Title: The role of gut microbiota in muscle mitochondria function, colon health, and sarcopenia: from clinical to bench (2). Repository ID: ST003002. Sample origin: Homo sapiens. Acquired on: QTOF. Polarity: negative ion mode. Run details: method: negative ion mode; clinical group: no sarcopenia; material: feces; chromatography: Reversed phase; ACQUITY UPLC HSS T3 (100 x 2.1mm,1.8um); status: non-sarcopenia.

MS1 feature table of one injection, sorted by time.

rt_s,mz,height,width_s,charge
61,981.016,4.1e2,18,-
61,232.975,3.7e2,3,-
61,1036.993,2.6e2,4,-
62,179.014,4.1e2,2,-
62,167.909,3.6e2,9,-
63,243.894,3.3e2,5,-
63,255.232,2.8e2,9,-
63,184.885,2.7e2,4,-
63,78.959,5.6e2,59,-
64,119.947,2.9e2,6,-
64,184.072,4.6e2,5,-
64,201.889,4.4e2,4,-
65,93.047,1.5e3,3,-
65,203.104,1.4e3,3,-
65,137.036,1.3e3,2,-
65,258.182,4.7e2,4,-
65,201.834,3.9e2,2,-
65,125.874,1.6e3,4,-
66,230.114,1.3e3,3,-
66,177.845,8.3e2,3,-
66,179.842,6.4e2,4,-
66,259.816,5.4e2,3,-
66,223.847,5.1e2,3,-
66,170.884,4.5e2,2,-
66,384.934,4.3e2,19,-
66,209.949,1.1e3,3,-
66,178.834,7.7e2,2,-
66,176.837,7.3e2,2,-
66,97.960,5.3e2,39,-
66,378.917,4.8e2,70,-
66,393.893,3.1e2,6,-
67,267.146,4.9e2,6,-
67,983.991,3.4e2,4,-
67,462.145,1.5e3,2,-
67,231.135,1.5e3,3,-
67,173.093,1.4e3,3,-
67,204.087,1.3e3,2,-
67,244.130,1.2e3,4,-
67,368.082,1.2e3,2,-
67,359.074,1.1e3,2,-
67,228.099,1.0e3,2,-
67,323.099,9.8e2,3,-
67,183.016,9.5e2,2,-
67,187.067,9.5e2,3,-
67,167.021,9.3e2,2,-
67,133.015,9.3e2,5,-
67,160.062,9.1e2,2,-
67,258.145,7.6e2,2,-
67,435.127,7.6e2,2,-
67,304.151,4.9e2,2,-
67,131.035,4.5e2,12,-
67,81.954,4.2e2,3,-
67,341.064,4.1e2,2,-
67,597.177,3.1e2,2,-
68,162.059,1.4e3,3,-
68,92.026,1.4e3,2,-
68,144.066,9.8e2,3,-
68,82.954,8.9e2,4,-
68,87.010,8.8e2,5,-
68,161.045,8.3e2,6,-
68,133.051,8.2e2,2,-
68,143.046,6.8e2,2,-
68,163.040,6.6e2,2,-
68,215.104,5.4e2,2,-
68,292.103,5.1e2,3,-
68,359.123,5.1e2,2,-
68,147.030,4.9e2,5,-
68,231.099,4.8e2,2,-
68,169.018,2.5e2,2,-
68,108.020,1.5e3,3,-
68,102.056,1.3e3,3,-
68,200.056,5.8e2,3,-
68,302.135,3.7e2,3,-
69,160.044,1.2e3,3,-
69,248.023,9.6e2,2,-
69,260.023,8.9e2,3,-
69,374.157,7.0e2,2,-
69,110.025,5.0e2,2,-
69,80.965,2.6e2,4,-
69,191.002,3.5e2,3,-
70,130.943,4.1e2,3,-
70,236.985,4.1e2,4,-
71,157.051,3.7e2,2,-
71,113.036,4.2e2,2,-
71,392.054,4.0e2,4,-
71,212.091,3.9e2,2,-
71,287.996,3.5e2,2,-
72,157.014,1.6e3,4,-
72,259.129,1.0e3,7,-
72,220.991,6.6e2,4,-
72,412.059,6.3e2,3,-
72,404.089,4.4e2,2,-
72,245.036,4.1e2,2,-
72,288.074,3.9e2,2,-
72,292.926,3.6e2,4,-
72,254.952,3.1e2,3,-
72,165.913,3.1e2,4,-
72,123.902,5.7e2,4,-
72,215.063,5.0e2,2,-
72,174.077,4.8e2,7,-
72,250.037,4.8e2,5,-
72,87.045,4.3e2,9,-
72,290.929,3.8e2,3,-
72,222.990,3.6e2,5,-
72,173.082,3.0e2,4,-
72,266.078,2.7e2,2,-
73,159.066,4.8e2,5,-
73,87.926,2.9e2,8,-
73,233.066,8.9e2,4,-
73,231.099,6.3e2,3,-
74,552.204,5.9e2,4,-
74,241.082,5.8e2,4,-
74,221.987,4.9e2,6,-
74,265.078,5.7e2,3,-
74,219.012,4.1e2,4,-
74,99.926,3.0e2,5,-
75,125.874,1.5e3,45,-
75,285.880,9.2e2,4,-
75,99.009,9.0e2,4,-
75,240.994,8.1e2,5,-
75,210.940,6.7e2,4,-
75,206.021,6.6e2,6,-
75,120.038,6.1e2,3,-
75,256.959,5.3e2,4,-
75,249.903,4.3e2,2,-
75,204.087,4.1e2,2,-
75,271.924,3.6e2,3,-
75,216.909,3.6e2,5,-
75,360.071,3.2e2,2,-
75,151.887,2.7e2,5,-
75,241.884,1.1e3,4,-
75,243.881,6.4e2,3,-
75,251.986,3.7e2,3,-
75,201.077,3.6e2,2,-
75,164.058,2.7e2,2,-
76,127.871,1.0e3,33,-
76,277.860,6.9e2,4,-
76,279.858,6.8e2,5,-
76,429.126,4.7e2,2,-
76,316.150,3.4e2,3,-
76,157.863,5.3e2,50,-
76,102.057,4.5e2,4,-
77,176.035,5.5e2,5,-
77,227.067,1.5e3,3,-
77,303.050,7.7e2,4,-
77,391.937,5.3e2,3,-
77,365.041,4.8e2,3,-
77,409.978,4.0e2,2,-
77,389.905,3.9e2,3,-
78,330.068,7.7e2,4,-
78,263.044,4.4e2,3,-
78,387.907,4.0e2,3,-
78,277.086,3.1e2,2,-
78,147.066,4.8e2,12,-
78,393.934,4.1e2,2,-
78,393.893,3.2e2,5,-
79,201.124,8.1e2,5,-
79,380.050,3.2e2,2,-
79,150.042,6.1e2,4,-
79,318.061,4.9e2,3,-
79,555.133,3.9e2,3,-
79,359.156,2.5e2,3,-
80,243.896,4.6e2,2,-
81,235.072,4.0e2,5,-
81,514.892,2.7e2,4,-
81,255.232,2.6e2,5,-
82,167.882,4.6e2,17,-
82,59.015,4.5e2,22,-
82,304.151,3.1e2,3,-
82,373.172,3.9e2,4,-
83,197.032,5.4e2,4,-
83,145.862,4.9e2,44,-
83,181.839,3.4e2,14,-
83,167.908,3.2e2,14,-
83,216.033,1.2e3,5,-
83,227.904,1.1e3,5,-
83,181.036,8.4e2,4,-
84,229.902,6.0e2,5,-
84,216.909,3.6e2,7,-
84,186.856,5.1e2,41,-
84,193.816,4.0e2,9,-
85,185.875,3.8e2,9,-
86,238.120,3.6e2,3,-
86,186.883,3.0e2,3,-
86,114.056,3.0e2,4,-
86,202.072,9.1e2,7,-
86,231.087,4.7e2,4,-
86,87.926,2.7e2,4,-
87,280.028,1.2e3,9,-
87,176.837,1.1e3,50,-
87,179.841,8.1e2,30,-
87,135.031,4.9e2,6,-
87,197.903,4.1e2,41,-
88,209.949,6.7e2,44,-
88,177.845,7.9e2,30,-
88,211.072,4.3e2,8,-
89,495.169,1.1e3,6,1
89,124.891,4.1e2,13,-
89,196.047,3.3e2,3,-
89,255.135,9.9e2,4,-
89,468.150,7.6e2,6,-
89,309.109,4.3e2,8,-
89,145.051,3.9e2,3,-
89,284.124,2.9e2,7,-
89,530.140,2.8e2,5,-
90,180.053,4.6e2,5,-
90,184.885,4.6e2,35,-
90,470.147,4.0e2,5,-
90,198.907,3.4e2,3,-
90,302.065,3.9e2,5,-
91,432.172,2.6e2,3,-
92,200.863,4.4e2,4,-
93,138.056,7.7e2,8,-
93,251.863,6.4e2,4,-
93,253.860,5.4e2,5,-
93,108.046,4.1e2,5,-
93,178.951,3.3e2,16,-
93,217.884,6.3e2,5,-
93,170.884,6.1e2,33,-
93,239.931,4.0e2,3,-
93,230.043,3.8e2,4,-
93,384.934,3.3e2,25,-
93,387.188,3.2e2,5,-
94,257.078,9.9e2,4,-
94,215.886,9.7e2,6,-
94,283.068,4.6e2,4,-
94,275.907,3.5e2,2,-
94,201.834,3.1e2,3,-
94,293.053,4.9e2,3,-
95,182.046,1.6e3,8,-
95,147.067,1.1e3,6,-
95,181.037,1.5e3,5,-
95,194.928,1.2e3,31,-
95,393.893,3.2e2,11,-
96,151.887,2.8e2,4,-
96,269.913,6.6e2,45,-
96,197.032,4.9e2,5,-
96,955.968,2.9e2,7,-
97,124.891,4.6e2,28,-
97,129.056,2.9e2,7,-
97,283.264,2.8e2,5,-
97,121.923,2.5e2,5,-
98,539.139,5.1e2,4,-
98,185.876,4.1e2,15,-
98,198.907,3.2e2,8,-
98,186.883,3.1e2,5,-
98,180.831,3.0e2,4,-
98,249.978,1.6e3,77,-
98,335.065,7.8e2,5,-
98,192.958,6.0e2,28,-
98,222.952,4.9e2,44,-
99,299.943,8.6e2,4,-
99,210.900,5.5e2,45,-
99,141.017,4.6e2,45,-
100,189.957,1.4e3,69,-
100,297.947,1.1e3,5,-
100,195.933,4.6e2,29,-
100,244.129,1.1e3,7,-
100,223.847,8.0e2,43,-
100,231.087,4.4e2,5,-
100,1036.993,2.3e2,4,-
101,122.894,1.2e3,47,-
101,254.949,2.5e2,4,-
102,103.921,1.0e3,54,-
102,258.145,9.6e2,6,-
102,94.031,4.5e2,11,-
102,130.944,5.3e2,44,-
102,167.882,4.0e2,6,-
102,113.025,3.1e2,4,-
103,201.124,9.8e2,6,-
103,257.897,3.6e2,3,-
103,255.899,3.5e2,3,-
103,134.047,3.2e2,2,-
103,178.834,9.9e2,50,-
103,195.053,3.9e2,3,-
104,183.879,5.2e2,3,-
104,115.041,4.7e2,22,-
104,245.895,4.0e2,26,-
105,243.917,1.4e3,4,-
105,217.119,1.2e3,6,-
105,277.897,8.4e2,3,-
105,279.894,7.8e2,4,-
105,290.009,3.6e2,3,-
105,265.964,4.1e2,2,-
106,224.826,5.9e2,48,-
106,611.135,5.0e2,5,-
106,199.060,4.8e2,4,-
106,167.909,4.3e2,19,-
106,97.960,3.4e2,11,-
107,1036.993,2.7e2,3,-
107,180.831,4.4e2,6,-
108,530.128,1.2e3,3,-
108,165.913,7.2e2,45,-
108,325.034,4.3e2,4,-
108,579.145,1.0e3,4,-
108,284.021,9.5e2,4,-
108,249.049,8.0e2,4,-
108,138.020,6.8e2,12,-
108,293.114,5.8e2,5,-
108,246.075,5.7e2,4,-
108,322.061,5.6e2,3,-
108,324.913,5.4e2,3,-
108,300.990,4.1e2,4,-
108,315.956,3.9e2,3,-
109,143.071,1.2e3,4,-
109,103.055,9.0e2,3,-
109,326.909,6.7e2,3,-
109,480.028,5.4e2,3,-
109,123.902,4.7e2,6,-
109,288.935,4.6e2,2,-
109,472.056,4.4e2,2,-
109,393.893,3.0e2,6,-
109,222.032,1.1e3,3,-
109,254.975,7.4e2,4,-
109,279.020,5.0e2,3,-
110,186.883,3.1e2,7,-
110,291.988,5.6e2,73,-
110,230.013,4.1e2,3,-
110,198.907,2.9e2,4,-
111,158.847,4.2e2,48,-
111,214.880,4.0e2,20,-
111,99.926,3.1e2,7,-
111,166.865,2.6e2,8,-
112,318.166,3.3e2,2,-
112,365.947,1.5e3,4,1
112,304.078,8.1e2,4,-
112,279.056,7.4e2,3,-
112,301.104,6.5e2,4,-
112,388.172,3.9e2,4,-
112,173.082,3.9e2,5,-
113,401.924,1.0e3,3,-
113,130.088,5.0e2,13,-
113,403.920,9.6e2,4,-
113,316.150,5.2e2,3,-
113,255.232,3.3e2,17,-
114,360.177,5.9e2,3,-
114,77.966,4.1e2,5,-
114,156.996,3.1e2,5,-
114,201.124,1.3e3,5,-
114,203.886,5.5e2,44,-
114,232.975,4.7e2,103,-
114,240.051,4.3e2,6,-
114,89.025,4.2e2,10,-
115,195.933,4.0e2,11,-
115,279.135,4.7e2,4,-
115,181.839,4.6e2,7,-
115,267.939,2.8e2,6,-
116,288.155,7.3e2,3,-
116,283.263,2.9e2,2,-
116,315.167,4.7e2,7,-
116,245.895,3.3e2,13,-
117,396.126,7.3e2,3,-
117,983.990,3.2e2,6,-
117,185.875,3.0e2,4,-
118,358.079,5.0e2,9,-
118,139.872,3.1e2,2,-
119,245.114,1.2e3,4,-
119,94.030,3.4e2,3,-
119,563.150,9.8e2,3,-
119,243.898,7.9e2,40,-
119,258.145,5.5e2,3,-
119,90.986,4.4e2,5,-
119,227.904,3.7e2,10,-
119,227.103,2.9e2,3,-
120,144.045,1.4e3,6,-
120,189.858,4.5e2,41,-
120,382.100,4.2e2,2,-
120,277.119,1.2e3,4,-
120,530.127,7.3e2,2,-
120,393.893,2.9e2,7,-
121,151.040,1.4e3,7,-
121,188.036,5.1e2,5,-
121,570.134,1.3e3,3,-
121,225.087,7.5e2,3,-
121,158.082,5.1e2,2,-
121,293.873,4.2e2,2,-
121,319.894,2.8e2,3,-
122,255.899,5.2e2,3,-
123,330.166,7.0e2,4,-
123,354.020,3.2e2,3,-
123,955.967,2.6e2,5,-
123,361.009,1.6e3,3,-
123,276.061,1.5e3,4,-
123,490.124,1.4e3,2,1
123,332.096,1.4e3,3,-
123,132.903,1.2e3,3,-
123,346.962,6.8e2,4,-
123,304.995,6.4e2,3,-
123,526.102,6.1e2,2,-
123,99.045,5.8e2,2,-
123,318.029,5.6e2,3,-
123,278.058,5.2e2,3,-
123,384.934,5.0e2,27,-
123,340.972,4.4e2,3,-
123,319.047,4.3e2,3,-
123,438.955,3.2e2,2,-
123,331.035,2.9e2,2,-
124,300.106,9.7e2,4,-
124,256.077,8.5e2,3,-
124,368.982,6.7e2,4,-
